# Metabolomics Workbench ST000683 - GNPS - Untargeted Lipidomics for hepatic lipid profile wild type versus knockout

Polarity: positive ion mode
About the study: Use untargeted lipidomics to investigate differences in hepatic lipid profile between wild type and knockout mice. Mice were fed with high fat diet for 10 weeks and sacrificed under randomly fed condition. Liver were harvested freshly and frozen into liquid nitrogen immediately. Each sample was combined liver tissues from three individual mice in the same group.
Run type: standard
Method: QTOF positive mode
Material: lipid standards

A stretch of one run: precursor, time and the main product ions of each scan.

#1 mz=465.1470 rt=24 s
104.9927 5
186.9948 14
219.0832 6
301.1410 100
383.0893 5
465.1469 23

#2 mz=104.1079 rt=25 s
58.0679 18
59.0751 1
60.0837 29
64.0173 1
104.1079 100

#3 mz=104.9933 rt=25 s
58.0691 2
59.0700 4
60.0827 3
61.0859 3
64.0182 61
77.0395 3
104.9939 100

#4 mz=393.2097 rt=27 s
114.0916 3
149.0217 17
150.0263 9
151.0213 1
205.0862 5
206.0895 6
228.9828 1
229.0138 1
229.0811 3
229.1360 1
273.0063 2
273.0354 1
279.1548 6
280.1614 6
311.0311 1
311.1218 4
311.1887 4
319.1974 1
330.9266 2
333.1242 1
333.1538 2
333.2028 2
335.1286 3
375.1346 1
375.1742 1
375.1948 1
393.2106 100

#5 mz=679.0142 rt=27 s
187.0041 5
268.9957 53
293.1559 6
293.1667 4
293.1933 4
360.9577 6
401.0490 9
401.1621 11
409.1615 100
410.1534 4
410.1705 4
425.1436 7
432.9956 5
433.0177 11
450.9643 5
464.9056 9
511.0057 2
515.0062 15
515.0403 22
601.0193 3
618.8237 22
618.9233 44
619.1467 8
619.1772 27
619.2626 3
619.3135 5
642.8859 8
648.9085 22
679.0231 17

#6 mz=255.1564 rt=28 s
77.0361 1
84.0809 3
88.0249 5
104.9932 11
105.0356 1
106.0651 1
110.0223 2
121.1035 1
123.1193 2
134.0615 17
137.0633 4
137.1029 2
147.1132 7
148.0698 10
148.0798 7
172.9727 5
172.9905 3
177.1235 2
179.1089 5
181.0871 10
186.9950 14
194.1217 6
195.0934 18
199.1466 5
209.1289 1
213.1324 5
219.2152 7
225.1478 7
237.1413 20
237.1534 24
255.1527 100

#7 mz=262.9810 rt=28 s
82.9992 5
86.0953 1
101.0076 5
104.9918 40
105.0276 1
109.0334 1
132.1380 7
133.1031 1
143.0192 6
143.0536 9
180.9785 9
181.1376 1
185.0331 2
192.1553 1
202.9680 1
203.0750 5
203.1131 7
210.1588 1
213.0317 4
217.1627 2
221.1031 1
228.1288 2
228.1767 1
235.1746 1
245.1171 2
246.1191 1
262.9814 100

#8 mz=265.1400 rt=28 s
59.0610 13
59.0673 4
93.0361 6
99.0463 3
113.0616 4
121.0250 5
121.0608 2
140.1155 2
143.9886 4
145.0159 2
145.0567 11
145.0968 4
147.0764 5
149.0229 100
182.1273 6
203.0847 4
203.1159 3
204.9393 4
205.0783 12
205.0932 8
219.1295 3
230.1114 3
247.1628 28
248.1543 12
265.1422 72

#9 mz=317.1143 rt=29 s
74.0959 1
88.1140 1
98.9746 3
105.0697 2
131.0863 1
149.1005 1
157.1022 1
159.1196 1
161.0876 1
193.0965 2
197.0540 2
213.1619 2
225.1594 1
233.1433 1
235.0567 1
243.2072 2
253.1940 3
256.9630 44
257.1282 3
257.1438 1
257.1812 1
258.2415 2
271.2033 3
271.2153 2
274.9705 1
281.1827 4
282.2416 2
298.9922 2
299.1640 5
299.1941 6
299.2558 2
300.1403 1
317.1126 100

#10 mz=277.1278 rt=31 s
59.0624 4
68.9982 4
98.9746 48
115.0399 24
115.9608 4
121.0996 13
129.0157 11
139.0043 8
149.0136 3
156.9860 6
157.0150 59
157.0472 100
157.1027 3
158.0098 21
158.9936 21
160.0772 4
167.0416 6
167.1091 7
173.0542 3
185.0393 6
203.0926 44
213.1670 10
217.0397 24
217.0614 3
217.0694 20
221.1140 8
231.0931 14
231.1832 12
235.1655 26
260.1561 6

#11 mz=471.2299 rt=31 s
59.0634 17
113.0610 1
197.1075 1
339.1723 2
345.0185 1
347.0374 2
351.0917 1
351.1340 1
351.1783 3
351.2028 2
387.1958 2
409.0486 2
410.1769 1
411.1079 4
411.1575 7
411.1775 3
411.2038 2
411.2338 1
413.2685 1
427.0272 1
436.2904 1
436.3538 1
454.2890 2
471.2298 100

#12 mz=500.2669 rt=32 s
59.0517 3
88.1131 11
105.0685 22
113.0708 3
114.0652 2
114.0921 3
121.0655 13
129.0542 4
147.0628 3
175.1339 5
230.0098 3
267.1215 15
380.0664 2
387.1840 75
438.0197 3
440.1064 8
465.2785 4
481.8240 3
483.2362 4
483.3490 48
483.3883 4
500.2688 100

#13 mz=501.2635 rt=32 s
56.0532 11
59.0645 15
105.0730 37
106.0737 22
114.0929 15
115.0839 100
117.0882 5
119.0520 11
267.1169 16
336.8680 35
387.1805 67
388.1765 52
388.1967 57
441.1001 20
441.1194 30
441.1374 76
466.1685 73
466.2280 10
466.2646 10
484.3539 32

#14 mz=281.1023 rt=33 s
119.0510 6
121.0252 3
122.0277 3
123.0320 4
135.0826 3
137.0600 4
149.0241 64
150.0275 88
151.0276 100
161.0006 3
161.0297 4
163.1136 2
198.1244 3
205.0900 4
206.0866 11
207.0890 22
221.0475 2
223.1375 2
239.1664 3
263.1603 4
264.1565 4
281.0992 8

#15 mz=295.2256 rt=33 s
107.0844 4
121.0283 3
121.0982 7
123.0811 3
129.0162 3
130.0261 4
133.1017 4
135.1115 3
149.0227 100
151.0944 3
157.0499 11
158.0527 15
160.0886 7
161.0937 11
162.0925 4
163.1099 4
179.0628 4
203.0930 4
204.0969 16
205.0821 15
212.0481 6
218.0236 11
221.1181 17
222.1245 8
235.0546 10
235.1701 4
239.1263 7
253.1054 3
260.1904 5
260.2109 5
277.1529 9
277.2142 29
278.1389 29
278.1747 3
278.2042 5
279.1490 5

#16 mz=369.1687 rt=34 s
59.0618 13
88.1095 27
91.0579 9
95.0916 6
105.0709 100
127.0817 15
143.0833 16
159.0780 31
167.0891 17
173.0933 21
175.1522 4
179.1006 4
185.1022 18
198.1354 5
209.1250 5
213.0911 14
242.2004 10
248.9829 15
249.1032 5
277.2046 33
278.1500 16
301.1420 37
309.2114 11
310.1838 46
316.1846 29
316.2133 35
326.8348 6
334.1960 45
334.2089 12
334.2274 42
334.2751 24
351.1687 12
351.1971 24
351.2523 37
352.2090 31
352.2336 46

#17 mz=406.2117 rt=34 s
105.0708 16
106.0741 9
121.0646 12
122.0679 8
123.0715 3
129.0539 2
148.0708 2
268.1236 4
269.1271 7
283.1071 2
371.1727 2
388.1814 4
389.1870 100
406.2106 24

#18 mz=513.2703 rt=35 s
85.0773 3
99.0905 6
110.0695 3
127.0971 100
390.9113 2
393.0868 3
416.9381 3
453.1498 6
453.1705 9
496.4091 2
513.2774 80

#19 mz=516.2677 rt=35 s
70.0670 3
87.0570 4
88.1115 3
100.1102 6
101.0741 2
101.1096 13
102.1057 3
102.1281 93
112.0856 14
119.0853 3
129.1005 11
129.1149 4
129.1369 4
130.0973 100
130.1569 10
409.1603 2
410.1754 7
417.2184 2
453.9465 3
463.2284 3
499.2401 3

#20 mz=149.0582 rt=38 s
65.0408 98
77.0403 23
80.0279 5
93.0345 51
105.0343 33
121.0291 100
149.0579 39

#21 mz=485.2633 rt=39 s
71.0626 36
124.9865 1
185.0148 1
197.0930 1
245.0521 1
337.0992 1
365.0880 2
425.1226 2
425.1429 1
425.1565 2
425.2448 1
483.7274 1
485.2648 100

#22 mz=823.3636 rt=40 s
409.1603 23
437.1927 100
823.3603 31

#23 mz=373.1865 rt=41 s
59.0626 100
256.9728 3
271.9364 16
338.2065 2
355.2180 3
356.1214 3
357.2140 5

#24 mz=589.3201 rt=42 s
175.1192 100
467.1541 3
529.1250 2
572.3922 2
589.3216 61

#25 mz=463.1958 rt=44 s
59.0622 17
73.0489 1
88.1110 1
102.1334 1
105.0285 1
119.0845 1
148.0676 2
221.0961 1
255.0538 4
298.9500 2
301.1398 2
340.8709 2
342.0101 2
342.0287 3
402.9079 3
402.9193 2
402.9969 3
416.2166 1
428.2798 1
428.2988 1
428.3178 1
428.3426 2
430.0918 9
445.2625 2
446.1257 4
446.2080 3
446.2646 2
446.2944 2
446.3481 2
463.1973 100

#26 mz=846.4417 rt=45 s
119.0869 10
281.1424 5
415.2116 100
432.2365 36
784.8979 3
786.4824 2
846.4454 38

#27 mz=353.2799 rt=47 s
59.0618 100
74.0977 23
75.1022 9
88.1132 3
127.0844 10
127.1165 3
151.0795 4
181.0788 3
181.1025 4
202.9277 13
210.1182 4
213.0641 4
230.2440 6
230.2563 3
232.9223 5
235.0506 4
244.1625 5
244.2121 6
252.1811 4
261.2181 12
270.1062 9
293.0528 3
293.1809 6
307.2686 4
311.1590 13
312.1881 5
317.2526 3
318.2144 3
334.8714 4
335.1935 6
335.2512 11
335.2796 4
336.2119 3
336.2352 20
336.3215 6
338.1342 5

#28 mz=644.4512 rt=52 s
230.2473 100
365.1361 15
366.1394 15
459.2786 6
609.3566 2
609.4095 2

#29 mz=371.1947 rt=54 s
59.0625 67
88.1098 2
101.0562 2
102.1250 2
111.0439 3
123.0808 2
129.0529 13
147.0651 3
157.0960 2
197.1001 6
230.2430 2
241.1765 1
241.1909 1
251.0075 6
251.0327 2
259.1899 5
266.9883 1
268.2661 12
270.1487 3
274.8715 2
275.2845 2
293.0233 8
310.2122 3
311.0397 11
311.1644 3
312.2378 4
336.2700 2
353.1120 1
353.1911 5
353.2770 4
353.3089 2
354.1185 1
354.1766 2
354.2730 4
354.3439 6
371.1951 100

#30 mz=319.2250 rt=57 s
70.0679 3
88.0772 4
132.1006 3
133.1041 3
150.1101 2
151.1153 3
214.9500 3
236.1822 2
256.2655 7
257.2643 51
259.0883 3
259.1643 3
273.2148 2
275.2748 6
283.1470 3
301.2937 6
319.2236 100
